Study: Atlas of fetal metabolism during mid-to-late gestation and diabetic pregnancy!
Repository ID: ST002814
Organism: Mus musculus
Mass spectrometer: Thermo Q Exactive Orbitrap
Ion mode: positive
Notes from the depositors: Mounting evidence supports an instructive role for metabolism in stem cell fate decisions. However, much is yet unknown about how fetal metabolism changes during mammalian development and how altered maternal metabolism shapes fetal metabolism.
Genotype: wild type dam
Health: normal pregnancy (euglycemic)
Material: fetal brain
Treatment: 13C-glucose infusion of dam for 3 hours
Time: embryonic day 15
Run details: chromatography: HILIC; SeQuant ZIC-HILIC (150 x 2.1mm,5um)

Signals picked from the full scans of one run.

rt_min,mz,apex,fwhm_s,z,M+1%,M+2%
12.08,374.9018,5.5e3,21,-,-,-
12.08,143.0481,5.3e3,17,-,-,-
12.14,197.0163,1.5e4,94,-,-,-
12.14,157.0280,9.2e3,104,-,-,-
12.14,274.9930,6.6e3,53,-,-,-
12.14,250.9933,6.5e3,28,-,-,-
12.20,297.9595,1.1e4,84,-,-,-
12.20,251.0536,6.4e3,21,-,-,-
12.20,146.1172,5.4e3,21,-,-,-
12.25,209.0742,4.6e4,20,-,-,-
12.25,231.0685,3.3e4,14,-,-,-
12.25,289.0523,3.3e4,14,-,-,-
12.25,266.0777,2.4e4,14,-,-,-
12.25,249.0663,1.9e4,14,-,-,-
12.25,267.0583,1.4e4,14,-,-,-
12.32,191.0761,2.0e5,17,-,-,-
12.32,147.1305,1.9e5,27,-,-,-
12.32,147.0910,1.7e5,23,1,13,-
12.32,147.0660,1.4e5,13,1,11,-
12.32,212.1279,1.3e5,58,-,-,-
12.32,84.0811,8.6e4,13,-,-,-
12.32,315.1989,5.0e4,13,-,-,-
12.32,147.0959,4.3e4,24,-,-,-
12.32,251.1340,4.2e4,40,-,-,-
12.32,315.1865,3.7e4,17,-,-,-
12.32,210.1079,3.6e4,20,-,-,-
12.32,267.1118,3.1e4,20,-,-,-
12.32,226.0854,3.1e4,23,-,-,-
12.32,267.0706,2.9e4,13,-,-,-
12.32,216.0658,1.1e4,97,-,-,-
12.37,147.1323,1.9e5,30,-,-,-
12.37,147.1061,1.9e5,30,-,-,-
12.37,147.1044,6.5e4,30,-,-,-
12.37,512.1457,5.5e4,33,-,-,-
12.37,147.1247,4.9e4,27,-,-,-
12.37,147.1025,4.6e4,27,-,-,-
12.37,147.1358,4.3e4,27,-,-,-
12.37,194.1382,4.0e4,54,-,-,-
12.37,317.2170,3.7e4,20,-,-,-
12.37,385.2429,3.2e4,24,-,-,-
12.37,340.1884,2.9e4,27,-,-,-
12.37,490.1495,2.4e4,27,-,-,-
12.37,207.0913,2.0e4,30,-,-,-
12.37,423.1812,2.0e4,23,-,-,-
12.37,636.2548,1.6e4,13,-,-,-
12.37,262.0495,1.6e4,30,-,-,-
12.42,490.1634,1.7e5,27,1,19,-
12.42,191.1020,1.4e5,27,1,8,-
12.42,212.0585,1.3e5,23,-,-,-
12.42,129.1020,6.0e4,27,-,-,-
12.42,276.1947,4.5e4,606,-,-,-
12.42,204.1337,3.6e4,24,-,-,-
12.42,322.2231,3.2e4,20,-,-,-
12.42,492.1380,3.1e4,27,-,-,-
12.42,621.3171,3.1e4,17,-,-,-
12.42,506.1272,2.8e4,27,-,-,-
12.42,212.1109,2.5e4,60,-,-,-
12.42,186.1231,2.1e4,43,-,-,-
12.42,222.0390,1.2e4,13,-,-,-
12.42,89.0712,1.2e4,284,-,-,-
12.42,422.0344,1.2e4,27,-,-,-
12.42,99.0555,1.0e4,190,-,-,-
12.42,118.0513,1.0e4,126,-,-,-
12.42,187.1072,1.0e4,126,-,-,-
12.42,74.0236,9.7e3,13,-,-,-
12.48,147.1606,1.5e5,27,1,8,-
12.48,276.0702,1.4e5,16,1,13,-
12.48,194.0441,1.0e5,20,-,-,-
12.48,212.0135,9.6e4,37,1,13,-
12.48,286.0546,9.5e4,20,1,15,-
12.48,258.0598,9.4e4,16,-,-,-
12.48,212.0548,9.0e4,16,-,-,-
12.48,533.1625,6.8e4,20,1,21,-
12.48,326.0888,5.9e4,20,-,-,-
12.48,679.2674,5.3e4,20,1,34,-
12.48,367.1332,5.2e4,20,-,-,-
12.48,811.2248,3.8e4,20,1,30,-
12.48,981.2386,3.2e4,16,-,-,-
12.48,380.1898,2.9e4,144,-,-,-
12.48,147.1381,2.8e4,26,-,-,-
12.48,327.0923,2.7e4,20,-,-,-
12.48,80.5181,2.7e4,20,-,-,-
12.48,129.0168,2.5e4,13,-,-,-
12.48,546.1573,2.0e4,23,-,-,-
12.48,813.2068,1.9e4,16,-,-,-
12.48,215.1020,1.6e4,37,-,-,-
12.48,176.0336,1.6e4,20,-,-,-
12.48,238.1791,1.6e4,81,-,-,-
12.48,743.1014,1.5e4,13,-,-,-
12.48,439.2090,1.4e4,13,-,-,-
12.48,166.0491,1.4e4,37,-,-,-
12.48,225.0893,1.3e4,30,-,-,-
12.48,240.1700,1.1e4,78,-,-,-
12.48,84.0436,1.1e4,24,-,-,-
12.48,342.1685,1.0e4,95,-,-,-
12.48,134.0808,9.3e3,258,-,-,-
12.48,280.2622,9.0e3,65,-,-,-
12.53,492.1806,1.6e5,16,1,26,-
12.53,353.1175,1.1e5,20,1,16,-
12.53,986.1937,9.4e4,16,-,-,-
12.53,213.0936,8.6e4,60,-,-,-
12.53,322.0954,8.5e4,13,-,-,-
12.53,681.0991,8.4e4,16,1,33,-
12.53,322.1382,7.2e4,16,-,-,-
12.53,73.9024,6.1e4,13,-,-,-
12.53,385.0713,5.9e4,30,1,31,-
12.53,571.1184,5.5e4,20,1,22,-
12.53,212.0806,5.4e4,57,-,-,-
12.53,212.0746,4.0e4,53,-,-,-
12.53,212.1153,3.7e4,50,-,-,-
12.53,130.0493,3.6e4,33,-,-,-
12.53,643.1436,3.2e4,16,-,-,-
12.53,876.2126,2.5e4,16,-,-,-
12.53,216.6310,2.3e4,20,-,-,-
12.53,322.0391,2.2e4,16,-,-,-
12.53,365.2054,2.2e4,78,-,-,-
12.53,123.5941,2.2e4,27,-,-,-
12.53,166.1069,2.2e4,728,-,-,-
12.53,240.0491,2.2e4,17,-,-,-
12.53,73.3518,2.2e4,13,-,-,-
12.53,257.1679,2.1e4,92,-,-,-
12.53,348.0705,1.9e4,27,-,-,-
12.53,321.9950,1.8e4,16,-,-,-
12.53,112.0756,1.7e4,27,-,-,-
12.53,128.0703,1.7e4,34,-,-,-
12.53,410.1745,1.6e4,13,-,-,-
12.53,284.1957,1.5e4,88,-,-,-
12.53,246.2237,1.3e4,20,-,-,-
12.53,667.1034,1.2e4,14,-,-,-
12.53,202.1066,1.1e4,84,-,-,-
12.53,226.1066,1.1e4,44,-,-,-
12.53,703.0775,1.1e4,17,-,-,-
12.53,330.2010,9.9e3,88,-,-,-
12.53,384.2196,9.3e3,38,-,-,-
12.53,249.1952,8.1e3,79,-,-,-
12.59,212.0859,1.2e5,40,-,-,-
12.59,212.1776,9.3e4,23,-,-,-
12.59,687.1082,6.7e4,27,1,27,-
12.59,174.1233,6.3e4,23,-,-,-
12.59,147.0874,4.8e4,27,-,-,-
12.59,229.1537,4.3e4,27,-,-,-
12.59,401.0485,4.2e4,33,-,-,-
12.59,251.1592,3.4e4,26,-,-,-
12.59,212.1352,2.8e4,40,-,-,-
12.59,212.0504,2.5e4,27,-,-,-
12.59,247.1773,2.3e4,27,-,-,-
12.59,394.1877,1.3e4,50,-,-,-
12.59,242.1569,1.0e4,251,-,-,-
12.59,709.0888,1.0e4,16,-,-,-
12.59,151.0861,8.1e3,244,-,-,-
12.65,147.0632,6.7e4,24,-,-,-
12.65,212.0098,5.9e4,27,-,-,-
12.65,382.1990,3.3e4,33,-,-,-
12.65,257.1791,1.1e4,17,-,-,-
12.65,279.1003,9.1e3,615,-,-,-
12.71,315.1571,1.5e5,40,1,11,-
12.71,366.0391,1.1e5,37,1,13,-
12.71,250.0500,1.0e5,131,-,-,-
12.71,177.1017,3.5e4,40,-,-,-
12.71,212.0706,3.4e4,33,-,-,-
12.71,160.0751,2.9e4,33,-,-,-
12.71,407.0532,2.1e4,33,-,-,-
12.71,382.0130,1.9e4,37,-,-,-
12.71,363.0449,1.7e4,44,-,-,-
12.71,423.0304,1.7e4,33,-,-,-
12.71,300.1937,1.6e4,53,-,-,-
12.71,464.0165,1.5e4,30,-,-,-
12.71,464.0025,1.3e4,30,-,-,-
12.71,337.1806,1.2e4,13,-,-,-
12.71,468.2419,1.2e4,364,-,-,-
12.76,212.0617,1.1e5,60,-,-,-
12.76,191.0761,1.0e5,24,-,-,-
12.76,388.0211,2.9e4,20,-,-,-
12.76,141.1130,2.4e4,756,-,-,-
12.76,185.0682,1.6e4,17,-,-,-
12.76,266.0777,1.5e4,20,-,-,-
12.76,289.0524,1.2e4,20,-,-,-
12.76,217.0813,1.1e4,339,-,-,-
12.76,170.1284,9.8e3,27,-,-,-
12.76,209.0684,9.2e3,14,-,-,-
12.76,153.0502,8.0e3,37,-,-,-
12.81,212.1190,3.0e4,27,-,-,-
12.81,231.0684,2.2e4,27,-,-,-
12.81,249.0663,1.2e4,20,-,-,-
12.81,267.0706,1.1e4,17,-,-,-
12.81,264.1582,8.4e3,467,-,-,-
12.81,201.1229,6.9e3,332,-,-,-
12.87,225.0512,1.1e4,17,-,-,-
12.87,229.1986,1.1e4,120,-,-,-
12.87,207.0504,8.7e3,13,-,-,-
12.87,392.2859,7.2e3,33,-,-,-
12.87,190.9568,6.7e3,142,-,-,-
12.93,415.2095,9.4e3,65,-,-,-
12.93,147.1681,8.5e3,364,-,-,-
12.93,570.9960,7.7e3,41,-,-,-
12.93,70.0639,6.8e3,40,-,-,-
12.98,158.0919,1.6e5,30,1,7,-
12.98,123.0401,1.0e5,489,1,6,-
12.98,238.1139,4.9e4,30,-,-,-
12.98,219.1078,4.8e4,27,-,-,-
12.98,349.2290,4.4e4,16,-,-,-
12.98,178.1284,4.3e4,30,1,23,-
12.98,295.0765,3.3e4,27,-,-,-
12.98,254.0914,2.9e4,23,-,-,-
12.98,130.0972,2.8e4,30,-,-,-
12.98,371.2111,2.4e4,16,-,-,-
12.98,253.0953,2.2e4,30,-,-,-
12.98,275.0899,2.1e4,270,-,-,-
12.98,179.0899,1.5e4,26,-,-,-
12.98,160.1326,1.2e4,54,-,-,-
12.98,354.0342,1.2e4,72,-,-,-
12.98,256.1746,1.2e4,174,-,-,-
12.98,158.9214,1.0e4,110,-,-,-
12.98,198.0965,9.6e3,58,-,-,-
12.98,200.1829,9.4e3,225,-,-,-
12.98,178.9856,9.4e3,145,-,-,-
12.98,213.0642,9.3e3,36,-,-,-
12.98,195.0644,9.1e3,363,-,-,-
12.98,118.0725,8.8e3,68,-,-,-
12.98,187.0958,8.0e3,319,-,-,-
12.98,186.1118,7.9e3,343,-,-,-
12.98,196.1172,7.1e3,40,-,-,-
12.98,81.0451,6.7e3,92,-,-,-
12.98,169.0854,6.7e3,322,-,-,-
12.98,156.9801,6.0e3,20,-,-,-
13.04,175.0559,1.9e5,23,1,7,-
13.04,175.1429,1.9e5,30,1,7,-
13.04,175.1109,1.8e5,30,-,-,-
13.04,175.1263,1.8e5,27,-,-,-
13.04,219.0820,1.1e5,27,1,8,-
13.04,212.1252,6.4e4,33,-,-,-
13.04,70.0650,4.1e4,30,-,-,-
13.04,175.1308,3.9e4,30,-,-,-
13.04,237.0801,3.5e4,23,-,-,-
13.04,175.0977,3.2e4,30,-,-,-
13.04,213.0739,2.7e4,23,-,-,-
13.04,317.0584,2.2e4,20,-,-,-
13.04,391.0509,1.9e4,23,-,-,-
13.04,235.0559,1.3e4,20,-,-,-
13.04,277.0720,1.2e4,23,-,-,-
13.04,317.0458,1.2e4,13,-,-,-
13.04,408.1869,1.1e4,17,-,-,-
13.04,74.0235,1.1e4,23,-,-,-
13.04,160.1075,9.8e3,110,-,-,-
13.04,201.1589,9.7e3,62,-,-,-
13.04,235.0973,9.4e3,23,-,-,-
13.04,332.0523,9.1e3,131,-,-,-
13.04,250.1793,8.4e3,27,-,-,-
13.04,184.1328,6.8e3,264,-,-,-
13.04,353.2054,6.1e3,41,-,-,-
13.09,146.1647,1.0e5,509,-,-,-
13.09,255.0965,7.8e4,33,1,18,-
13.09,175.1042,4.8e4,23,-,-,-
13.09,257.1519,3.0e4,33,-,-,-
13.09,259.0743,1.8e4,23,-,-,-
13.09,157.1080,1.1e4,30,-,-,-
13.09,186.9112,9.0e3,107,-,-,-
13.09,200.1275,8.4e3,350,-,-,-
13.09,295.1176,7.6e3,13,-,-,-
13.09,136.0754,7.0e3,44,-,-,-
13.09,87.0786,6.9e3,23,-,-,-
13.09,183.0974,6.0e3,34,-,-,-
13.15,164.0663,1.6e5,433,1,12,15
13.15,262.1425,9.4e3,357,-,-,-
13.15,336.9135,8.2e3,17,-,-,-
13.15,391.9587,7.8e3,174,-,-,-
13.15,198.9426,7.7e3,153,-,-,-
13.15,128.1067,6.2e3,360,-,-,-
13.15,240.9241,6.1e3,24,-,-,-
13.20,142.9476,6.7e4,219,-,-,-
13.20,180.0438,3.7e4,322,-,-,-
13.20,124.0409,1.5e4,419,-,-,-
13.20,396.9138,1.0e4,90,-,-,-
13.20,180.9035,8.9e3,68,-,-,-
13.20,198.1229,8.6e3,357,-,-,-
13.20,244.9320,6.9e3,131,-,-,-
13.20,331.0008,6.4e3,41,-,-,-
13.20,103.0867,6.3e3,150,-,-,-
13.20,113.0709,6.0e3,326,-,-,-
13.20,161.0917,5.9e3,36,-,-,-
13.26,137.0705,1.8e5,30,1,8,-
13.26,175.1516,2.8e4,27,-,-,-
13.26,125.0377,1.6e4,436,-,-,-
13.26,201.9722,1.4e4,181,-,-,-
13.26,193.0011,8.5e3,173,-,-,-
13.31,239.9314,1.0e4,195,-,-,-
13.31,176.9611,8.7e3,79,-,-,-
13.37,212.0569,4.0e4,14,-,-,-
13.37,252.1621,2.6e4,31,-,-,-
13.37,212.0647,2.0e4,61,-,-,-
13.37,222.9200,1.1e4,111,-,-,-
13.37,270.1800,8.3e3,272,-,-,-
13.37,400.8855,8.3e3,68,-,-,-
13.37,278.2103,5.1e3,52,-,-,-
13.43,451.1174,8.9e4,17,1,25,15
13.43,212.1754,5.4e4,98,-,-,-
13.43,473.0997,3.5e4,17,1,28,-
13.43,223.9535,1.5e4,212,-,-,-
13.43,165.0700,9.1e3,288,-,-,-
13.43,242.9061,8.1e3,42,-,-,-
13.43,185.1165,8.0e3,333,-,-,-
13.43,495.0816,7.6e3,14,-,-,-
13.43,173.1359,6.6e3,340,-,-,-
13.43,225.1222,5.8e3,286,-,-,-
13.43,199.0141,5.1e3,28,-,-,-
13.49,189.1249,4.5e4,28,-,-,-
13.49,189.2023,3.6e4,21,-,-,-
13.49,203.0059,2.5e4,195,-,-,-
13.49,400.2215,2.5e4,28,-,-,-
13.49,212.0806,2.4e4,74,-,-,-
13.49,163.0323,2.1e4,309,-,-,-
13.49,218.9835,1.7e4,188,-,-,-
13.49,189.1225,1.6e4,31,-,-,-
13.49,157.0280,1.1e4,339,-,-,-
13.49,242.9984,1.0e4,188,-,-,-
13.49,251.0954,6.8e3,14,-,-,-
13.49,206.1386,5.1e3,88,-,-,-
13.55,190.1311,7.0e4,28,-,-,-
13.55,211.1160,4.5e4,24,-,-,-
13.55,212.0103,4.4e4,31,-,-,-
13.55,144.1127,4.4e4,28,-,-,-
13.55,220.9243,2.0e4,181,-,-,-
13.55,274.0558,1.8e4,295,-,-,-
13.55,217.9492,1.6e4,195,-,-,-
13.55,233.0977,1.2e4,24,-,-,-
13.55,172.1074,1.1e4,24,-,-,-
13.55,309.0926,9.3e3,35,-,-,-
13.55,252.1294,8.5e3,17,-,-,-
13.55,177.0542,6.4e3,282,-,-,-
13.55,252.6639,6.3e3,17,-,-,-
13.55,179.0100,5.4e3,28,-,-,-
13.55,117.0909,5.1e3,35,-,-,-
13.55,406.2206,5.0e3,45,-,-,-
13.55,318.9374,5.0e3,130,-,-,-
13.60,122.0061,3.8e4,309,-,-,-
13.60,189.1414,2.2e4,28,-,-,-
13.60,189.1455,1.4e4,28,-,-,-
13.60,322.9089,8.2e3,164,-,-,-
13.60,128.0816,6.4e3,59,-,-,-
13.60,188.9571,6.2e3,95,-,-,-
13.60,226.1067,5.5e3,130,-,-,-
13.66,189.2046,2.7e4,10,-,-,-
13.66,189.0670,2.6e4,35,-,-,-
13.66,189.1031,8.4e3,21,-,-,-
13.66,92.0708,6.8e3,230,-,-,-
13.66,198.0067,5.6e3,98,-,-,-
13.66,284.2935,4.3e3,28,-,-,-
13.72,215.0154,6.6e3,136,-,-,-
13.72,340.0273,5.6e3,42,-,-,-
13.72,153.0501,4.8e3,17,-,-,-
13.72,331.9430,4.6e3,45,-,-,-
13.78,202.1434,7.0e3,320,-,-,-
13.78,250.1792,6.3e3,275,-,-,-
13.78,232.1172,5.5e3,21,-,-,-
13.83,262.8871,7.8e4,28,-,-,-
13.83,325.8951,1.1e4,28,-,-,-
13.83,360.9046,8.3e3,28,-,-,-
13.83,278.8610,6.7e3,21,-,-,-
13.83,473.9738,6.6e3,25,-,-,-
13.83,320.9268,6.5e3,25,-,-,-
13.83,495.8465,6.3e3,28,-,-,-
13.83,223.9855,4.8e3,35,-,-,-
13.89,274.9582,8.0e4,28,-,-,-
13.89,279.9136,4.3e4,28,-,-,-
13.89,284.8690,4.1e4,28,-,-,-
13.89,306.8508,1.3e4,25,-,-,-
13.89,469.0186,8.2e3,21,-,-,-
13.89,300.8427,7.9e3,21,-,-,-
13.89,366.9091,7.8e3,25,-,-,-
13.89,344.9274,6.8e3,21,-,-,-
13.95,138.0658,4.5e3,46,-,-,-
13.95,104.0671,4.2e3,46,-,-,-
13.95,76.0397,3.8e3,28,-,-,-
14.01,260.0096,4.3e3,32,-,-,-
14.07,261.1199,3.3e4,313,-,-,-
14.07,104.0988,6.4e3,240,-,-,-
14.07,200.2005,5.0e3,66,-,-,-
14.07,172.1690,4.5e3,120,-,-,-
14.07,216.1588,4.0e3,53,-,-,-
14.13,157.0796,7.2e3,119,-,-,-
14.13,112.0505,5.7e3,299,-,-,-
14.13,331.0007,4.8e3,46,-,-,-
14.13,227.1380,4.1e3,39,-,-,-
14.18,274.1750,5.8e3,74,-,-,-
14.18,220.1321,5.4e3,134,-,-,-
14.25,337.8975,1.4e5,28,-,-,-
14.25,354.9240,1.1e5,25,-,-,-
14.25,359.8794,3.8e4,25,-,-,-
14.25,364.8348,3.3e4,28,-,-,-
14.25,400.8942,1.3e4,21,-,-,-
14.25,386.8164,9.8e3,25,-,-,-
14.25,405.8485,8.2e3,21,-,-,-
14.25,342.2007,6.7e3,185,-,-,-
14.25,118.0904,4.4e3,38,-,-,-
14.31,212.0118,5.2e4,88,-,-,-
14.31,212.1785,4.2e4,14,-,-,-
14.31,342.8530,3.7e4,25,-,-,-
14.31,104.0591,7.3e3,312,-,-,-
14.31,104.0424,7.0e3,209,-,-,-
14.31,157.0854,5.8e3,286,-,-,-
